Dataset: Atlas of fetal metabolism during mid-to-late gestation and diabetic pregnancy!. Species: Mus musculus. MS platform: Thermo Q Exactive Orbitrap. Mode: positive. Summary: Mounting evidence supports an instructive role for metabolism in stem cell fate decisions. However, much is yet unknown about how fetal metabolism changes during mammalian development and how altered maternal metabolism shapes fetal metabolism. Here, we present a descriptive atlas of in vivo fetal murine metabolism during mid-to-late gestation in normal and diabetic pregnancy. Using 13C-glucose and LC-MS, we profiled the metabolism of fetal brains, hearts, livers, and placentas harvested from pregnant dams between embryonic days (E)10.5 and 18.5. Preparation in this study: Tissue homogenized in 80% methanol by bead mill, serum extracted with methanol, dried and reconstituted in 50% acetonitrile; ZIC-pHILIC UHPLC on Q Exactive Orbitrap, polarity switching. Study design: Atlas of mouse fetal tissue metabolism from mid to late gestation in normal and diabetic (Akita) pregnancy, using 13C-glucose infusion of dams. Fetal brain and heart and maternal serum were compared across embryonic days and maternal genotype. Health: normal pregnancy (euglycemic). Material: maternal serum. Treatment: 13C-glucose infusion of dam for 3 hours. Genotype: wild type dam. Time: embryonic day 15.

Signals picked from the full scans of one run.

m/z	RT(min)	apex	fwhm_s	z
185.0585	3.72	3.1e4	26	-
158.1099	3.72	3.0e4	16	-
333.1755	3.72	2.6e4	19	-
401.1004	3.72	2.4e4	38	-
126.0217	3.72	2.1e4	19	-
242.1570	3.72	1.9e4	89	-
227.1241	3.77	2.5e5	26	1
325.1525	3.77	2.0e5	32	-
401.2459	3.77	2.0e4	51	-
446.0683	3.77	2.0e4	32	-
152.0216	3.77	1.8e4	19	-
141.0653	3.83	2.5e5	22	1
192.0682	3.83	2.4e5	45	1
114.0792	3.83	1.8e5	22	-
115.0631	3.83	1.7e5	35	-
114.0346	3.83	1.3e5	19	-
114.0993	3.83	1.3e5	32	-
114.0620	3.83	1.1e5	32	-
146.1171	3.83	6.8e4	50	-
166.0557	3.83	5.5e4	13	-
114.0495	3.83	5.1e4	26	-
339.1395	3.83	4.9e4	25	-
158.1381	3.83	4.6e4	35	-
190.0139	3.83	4.3e4	48	-
329.1411	3.83	3.2e4	60	-
352.1963	3.83	2.6e4	32	-
389.1691	3.83	2.3e4	32	-
171.0622	3.83	1.7e4	25	-
297.1433	3.83	1.6e4	22	-
174.0576	3.83	1.5e4	13	-
208.0632	3.83	1.5e4	32	-
166.1433	3.88	2.9e5	13	1
166.1064	3.88	2.1e5	41	1
114.0524	3.88	1.7e5	35	-
114.0978	3.88	1.7e5	22	-
166.0308	3.88	1.4e5	16	-
447.3564	3.88	1.3e5	35	1
149.0803	3.88	1.2e5	35	-
199.1559	3.88	6.6e4	22	-
166.0762	3.88	6.4e4	38	-
125.0707	3.88	5.3e4	223	-
146.9798	3.88	5.2e4	117	-
166.0997	3.88	4.9e4	42	-
212.1042	3.88	4.9e4	54	-
279.1321	3.88	3.5e4	73	-
120.1151	3.88	3.5e4	32	-
113.0597	3.88	3.4e4	38	-
165.1129	3.88	3.3e4	230	-
77.0383	3.88	2.6e4	25	-
152.0371	3.88	2.3e4	38	-
219.1411	3.88	2.2e4	54	-
416.0263	3.88	1.9e4	44	-
423.0822	3.88	1.7e4	26	-
163.0420	3.88	1.7e4	28	-
170.0919	3.88	1.6e4	35	-
214.1372	3.93	2.8e5	35	-
331.1636	3.93	2.3e5	25	1
166.0930	3.93	2.1e5	32	-
166.0915	3.93	1.7e5	29	-
188.0674	3.93	1.2e5	42	-
103.0542	3.93	1.0e5	16	-
149.0593	3.93	9.6e4	35	-
276.1946	3.93	6.5e4	123	-
131.0488	3.93	6.4e4	29	-
237.0860	3.93	6.1e4	35	-
346.1303	3.93	5.8e4	28	1
118.0650	3.93	5.7e4	42	-
166.1163	3.93	5.7e4	25	-
190.0857	3.93	4.9e4	29	-
158.0953	3.93	4.4e4	51	-
246.1325	3.93	3.5e4	114	-
166.0970	3.93	3.3e4	51	-
333.1100	3.93	3.0e4	25	-
193.1329	3.93	2.9e4	89	-
526.2161	3.93	2.8e4	32	-
107.0491	3.93	2.7e4	32	-
158.1228	3.93	2.5e4	29	-
207.1122	3.93	2.4e4	22	-
175.1072	3.93	2.3e4	67	-
413.1216	3.93	2.3e4	44	-
91.0538	3.93	2.3e4	38	-
100.1122	3.93	2.2e4	101	-
182.1018	3.93	2.2e4	45	-
838.6662	3.93	2.0e4	19	-
445.3405	3.93	1.8e4	26	-
141.0653	3.99	2.6e5	22	1
404.2163	3.99	1.3e5	29	1
167.0830	3.99	1.2e5	29	-
200.2365	3.99	1.1e5	35	1
114.0807	3.99	1.1e5	16	-
210.0495	3.99	1.0e5	32	-
300.1734	3.99	1.0e5	45	-
212.0138	3.99	9.0e4	50	-
212.0634	3.99	8.3e4	44	-
419.2039	3.99	8.0e4	38	1
211.1274	3.99	6.9e4	35	-
276.1430	3.99	6.2e4	38	-
143.1175	3.99	5.9e4	51	-
383.2159	3.99	4.7e4	110	-
158.0643	3.99	4.7e4	35	-
